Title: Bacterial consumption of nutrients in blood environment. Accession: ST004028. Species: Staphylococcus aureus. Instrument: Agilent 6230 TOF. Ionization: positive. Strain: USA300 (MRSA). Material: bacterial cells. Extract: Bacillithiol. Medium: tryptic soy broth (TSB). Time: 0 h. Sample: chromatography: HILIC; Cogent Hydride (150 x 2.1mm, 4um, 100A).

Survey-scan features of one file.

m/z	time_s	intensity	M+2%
283.286	213	3.2e4	-
280.169	213	1.4e4	-
318.225	213	7.8e3	-
486.269	213	7.2e3	-
285.105	213	7.2e3	-
740.545	214	2.8e4	-
279.212	214	1.8e4	-
259.188	214	1.2e4	-
399.195	214	1.1e4	-
451.311	214	8.9e3	-
270.110	214	7.9e3	-
439.153	215	9.4e3	-
415.308	215	7.0e3	-
322.191	216	1.5e4	-
260.161	216	8.8e3	-
747.501	216	8.7e3	-
361.230	216	7.7e3	-
377.199	216	7.4e3	-
350.158	216	7.4e3	-
552.509	218	2.8e4	-
264.197	218	8.7e3	-
378.323	218	6.9e3	-
413.307	219	1.7e4	-
723.513	219	1.6e4	-
432.288	219	9.1e3	-
270.112	219	7.7e3	-
539.361	220	1.3e4	-
483.408	220	9.7e3	-
356.300	220	8.4e3	-
452.380	220	7.8e3	-
450.302	220	7.3e3	-
825.566	221	8.9e3	-
563.508	222	7.5e3	-
570.460	223	1.9e4	-
381.204	223	9.0e3	-
424.366	224	1.2e4	-
497.278	224	8.3e3	-
403.225	224	8.2e3	-
361.234	224	7.6e3	-
323.188	224	7.0e3	-
434.311	225	6.9e3	-
746.514	226	2.1e4	-
767.486	227	1.4e4	-
408.335	227	1.1e4	-
365.183	227	9.3e3	-
1045.398	227	8.2e3	-
584.470	227	7.6e3	-
452.372	227	7.5e3	-
539.368	228	1.2e4	-
270.113	229	7.6e3	-
425.211	230	1.1e4	-
547.390	230	7.3e3	-
424.355	231	1.2e4	-
459.328	231	9.9e3	-
571.462	231	7.7e3	-
615.490	231	7.5e3	-
490.230	232	1.1e4	-
356.297	232	9.2e3	-
600.472	232	8.4e3	-
430.323	233	9.6e3	-
1001.371	233	9.1e3	-
882.369	233	8.5e3	-
245.104	234	1.7e4	-
267.088	234	1.4e4	-
881.278	234	1.4e4	-
165.114	234	9.0e3	-
270.110	234	8.2e3	-
142.113	234	7.1e3	-
296.145	235	1.0e4	-
145.060	235	7.0e3	-
259.190	236	8.7e3	-
181.114	236	8.2e3	-
385.167	237	1.5e4	-
539.369	238	1.1e4	-
270.113	238	7.5e3	-
400.312	239	1.7e4	-
620.413	239	1.3e4	-
770.157	239	1.2e4	-
554.388	239	8.0e3	-
223.992	239	7.5e3	-
636.420	239	7.2e3	-
408.334	240	1.2e4	-
501.377	240	1.1e4	-
260.171	240	8.7e3	-
755.562	240	8.3e3	-
707.489	240	7.5e3	-
619.440	241	1.1e4	-
825.567	241	1.0e4	-
142.117	241	8.6e3	-
143.082	242	2.6e4	-
527.164	242	1.7e4	-
924.015	242	8.5e3	-
392.290	242	7.7e3	-
545.398	242	7.3e3	-
434.329	242	7.3e3	-
754.557	243	1.7e4	-
165.119	243	9.2e3	-
377.203	243	7.2e3	-
575.421	244	1.4e4	-
144.113	244	9.0e3	-
522.210	244	7.8e3	-
188.124	244	7.2e3	-
361.236	244	7.2e3	-
610.627	245	1.8e4	-
466.332	245	9.8e3	-
579.363	245	7.6e3	-
488.365	246	1.1e4	-
399.195	246	1.1e4	-
481.277	246	7.8e3	-
386.311	246	7.0e3	-
713.093	248	1.3e4	-
293.178	248	1.1e4	-
771.152	248	1.0e4	-
296.148	248	1.0e4	-
108.081	248	8.2e3	-
259.186	248	8.0e3	-
638.656	248	7.8e3	-
329.292	248	7.6e3	-
761.514	248	7.5e3	-
566.535	249	1.9e4	-
310.206	249	1.3e4	-
450.302	249	7.4e3	-
768.160	250	1.4e4	-
539.364	251	1.1e4	-
611.630	251	7.9e3	-
542.233	251	7.7e3	-
441.257	251	7.7e3	-
451.310	251	7.4e3	-
711.096	252	1.5e4	-
425.208	252	1.0e4	-
490.226	252	1.0e4	-
882.349	252	8.6e3	-
677.339	252	8.1e3	-
368.428	252	7.3e3	-
644.544	253	9.2e3	-
407.336	253	8.2e3	-
144.117	253	8.2e3	-
434.319	254	7.6e3	-
449.244	254	7.3e3	-
422.232	255	1.6e4	-
310.200	255	1.3e4	-
424.355	255	1.2e4	-
673.320	255	1.1e4	-
341.265	255	1.1e4	-
166.104	255	9.9e3	-
422.307	255	7.4e3	-
402.344	255	7.2e3	-
431.104	256	1.6e4	-
620.411	256	1.5e4	-
497.284	257	8.2e3	-
392.284	257	7.3e3	-
393.251	258	1.9e4	-
252.116	259	2.7e4	-
371.277	259	8.8e3	-
561.400	259	7.9e3	-
312.232	259	7.4e3	-
881.329	260	1.5e4	-
568.462	260	1.2e4	-
459.357	260	9.8e3	-
227.180	260	9.3e3	-
582.465	260	8.4e3	-
400.309	261	1.6e4	-
484.407	261	9.1e3	-
527.434	261	8.6e3	-
142.111	261	8.3e3	-
430.321	262	8.9e3	-
957.348	262	8.0e3	-
423.239	262	7.5e3	-
432.292	262	7.3e3	-
270.113	262	7.1e3	-
559.371	263	1.0e4	-
154.124	263	8.1e3	-
315.066	263	7.3e3	-
881.362	264	1.6e4	-
174.149	265	1.0e4	-
430.326	265	9.0e3	-
527.164	266	1.8e4	-
441.250	266	9.1e3	-
78.024	266	8.4e3	-
169.105	266	8.3e3	-
349.168	267	1.9e4	-
413.307	267	1.5e4	-
424.349	267	1.0e4	-
763.525	267	9.0e3	-
522.211	267	7.4e3	-
445.354	267	7.2e3	-
334.242	268	2.1e4	-
554.431	268	1.3e4	-
397.227	268	1.3e4	-
286.273	268	1.2e4	-
587.279	268	9.1e3	-
635.342	268	7.4e3	-
457.435	269	1.2e4	-
165.115	269	1.2e4	-
266.140	269	9.2e3	-
760.523	270	1.7e4	-
365.181	270	1.1e4	-
342.324	270	1.0e4	-
425.214	270	8.4e3	-
189.206	270	7.8e3	-
525.288	270	7.2e3	-
625.348	270	7.0e3	-
281.169	270	7.0e3	-
270.117	270	6.9e3	-
336.243	270	6.9e3	-
540.433	271	2.3e4	-
349.176	271	1.8e4	-
322.191	271	1.5e4	-
657.325	271	8.2e3	-
582.455	271	7.5e3	-
222.123	272	8.2e3	-
125.087	273	1.2e4	-
560.498	273	1.1e4	-
579.365	273	7.8e3	-
335.235	273	7.6e3	-
312.234	273	7.5e3	-
460.310	273	7.2e3	-
133.128	274	3.1e4	-
138.087	274	1.2e4	-
235.145	274	1.1e4	-
393.250	275	2.0e4	-
341.268	275	1.3e4	-
126.101	275	7.4e3	-
351.196	275	7.1e3	-
394.250	276	1.6e4	-
251.110	276	1.1e4	-
459.363	276	9.4e3	-
636.416	276	7.6e3	-
319.241	277	1.2e4	-
424.367	277	1.1e4	-
470.375	277	9.4e3	-
164.136	277	9.3e3	-
407.338	277	7.7e3	-
87.088	278	2.7e4	-
296.142	278	2.1e4	-
142.105	278	8.5e3	-
308.142	278	8.0e3	-
182.050	278	7.1e3	-
340.347	278	7.1e3	-
99.091	279	2.8e4	-
280.144	279	1.3e4	-
210.116	279	8.4e3	-
342.310	279	8.3e3	-
677.339	279	7.3e3	-
268.115	279	7.2e3	-
297.138	279	6.9e3	-
90.090	280	2.3e4	-
229.144	280	1.3e4	-
408.333	280	1.2e4	-
399.195	280	1.0e4	-
554.419	280	9.9e3	-
515.419	280	8.7e3	-
276.108	281	1.4e4	-
300.208	281	1.1e4	-
216.192	281	9.9e3	-
527.420	281	7.4e3	-
527.855	281	6.9e3	-
272.261	282	3.0e4	-
330.065	282	2.3e4	-
441.257	282	8.3e3	-
472.328	282	8.3e3	-
221.119	282	8.1e3	-
90.057	282	7.7e3	-
220.087	283	2.8e4	-
136.066	283	1.3e4	-
125.079	283	1.0e4	-
264.197	283	9.9e3	-
263.180	283	8.4e3	-
413.306	284	1.4e4	-
293.173	284	1.2e4	-
141.093	284	1.1e4	-
388.260	284	8.4e3	-
546.388	284	8.3e3	-
381.207	284	7.7e3	-
881.277	285	1.4e4	-
242.287	285	1.2e4	-
151.100	285	1.2e4	-
81.987	285	1.1e4	-
141.135	285	8.4e3	-
270.319	286	1.2e4	-
216.189	286	8.3e3	-
146.981	287	3.0e4	-
239.668	287	1.7e4	-
166.101	287	1.4e4	-
240.170	287	1.0e4	-
240.228	287	8.8e3	-
220.169	287	7.4e3	-
240.169	288	9.9e3	-
241.225	289	1.6e4	-
584.465	289	1.2e4	-
131.962	289	1.1e4	-
340.185	289	1.1e4	-
434.316	289	7.6e3	-
740.418	289	6.9e3	-
323.160	290	1.6e4	-
356.292	290	1.0e4	-
318.233	290	8.0e3	-
480.333	291	2.3e4	-
184.114	291	1.4e4	-
158.098	291	1.0e4	-
263.177	291	7.7e3	-
430.317	291	7.6e3	-
344.238	292	1.2e4	-
197.156	292	1.1e4	-
369.294	292	1.0e4	-
296.144	293	1.5e4	-
298.349	293	7.7e3	-
297.280	293	7.6e3	-
388.264	294	8.4e3	-
222.127	294	8.1e3	-
339.208	295	1.3e4	-
575.429	295	9.4e3	-
470.374	295	7.4e3	-
210.177	296	7.7e3	-
186.110	297	1.3e4	-
205.090	297	1.1e4	-
527.423	297	7.2e3	-
318.230	298	9.1e3	-
107.047	298	8.9e3	-
517.251	299	2.3e4	-
781.499	299	1.6e4	-
424.358	299	1.2e4	-
423.237	299	8.6e3	-
174.151	299	7.7e3	-
187.084	299	7.4e3	-
288.286	299	7.0e3	-
185.161	300	1.6e4	-
450.302	300	1.1e4	-
230.177	300	8.7e3	-
407.330	300	8.4e3	-
312.234	300	7.0e3	-
472.333	301	9.2e3	-
251.117	301	8.9e3	-
580.333	301	8.5e3	-
264.199	301	7.8e3	-
184.163	301	7.2e3	-
533.415	302	2.1e4	-
369.265	302	1.4e4	-
466.336	302	9.4e3	-
365.183	302	9.3e3	-
518.358	302	7.3e3	-
397.229	303	1.2e4	-
245.137	303	8.1e3	-
459.376	303	6.9e3	-
773.532	303	6.9e3	-
138.048	304	3.0e4	-
376.275	304	1.1e4	-
125.071	304	1.0e4	-
174.147	304	7.4e3	-
281.172	304	7.3e3	-
80.947	305	2.0e4	-
286.268	305	9.0e3	-
738.545	305	8.8e3	-
702.528	305	7.1e3	-
882.347	306	8.2e3	-
527.432	306	8.0e3	-
220.172	307	1.5e4	-
180.018	307	1.1e4	-
393.217	307	8.2e3	-
127.077	307	7.6e3	-
199.181	307	7.5e3	-
427.261	307	7.4e3	-
130.082	308	1.4e4	-
210.119	308	9.7e3	-
309.141	309	1.4e4	-
442.416	310	9.9e3	-
270.115	311	1.2e4	-
349.183	312	1.4e4	-
163.002	312	1.1e4	-
484.153	312	9.3e3	-
440.239	313	2.9e4	-
422.234	313	2.2e4	-
458.375	313	1.0e4	-
165.110	313	8.1e3	-
142.101	314	8.1e3	-
193.095	314	7.3e3	-
288.288	314	7.2e3	-
385.299	315	2.1e4	-
309.146	315	1.1e4	-
197.156	315	1.1e4	-
472.314	315	9.7e3	-
183.090	315	6.9e3	-
155.067	316	1.3e4	-
190.091	316	1.1e4	-
542.223	316	1.1e4	-
430.324	316	8.9e3	-
225.150	317	2.1e4	-
197.118	317	2.1e4	-
281.206	317	1.5e4	-
169.094	317	1.3e4	-
210.115	317	1.3e4	-
121.974	317	1.0e4	-
211.110	317	1.0e4	-
263.186	317	8.9e3	-
82.944	317	7.1e3	-
215.069	318	3.5e4	-
208.090	318	1.9e4	-
232.085	318	1.7e4	-
251.127	318	7.2e3	-
215.129	319	2.1e4	-
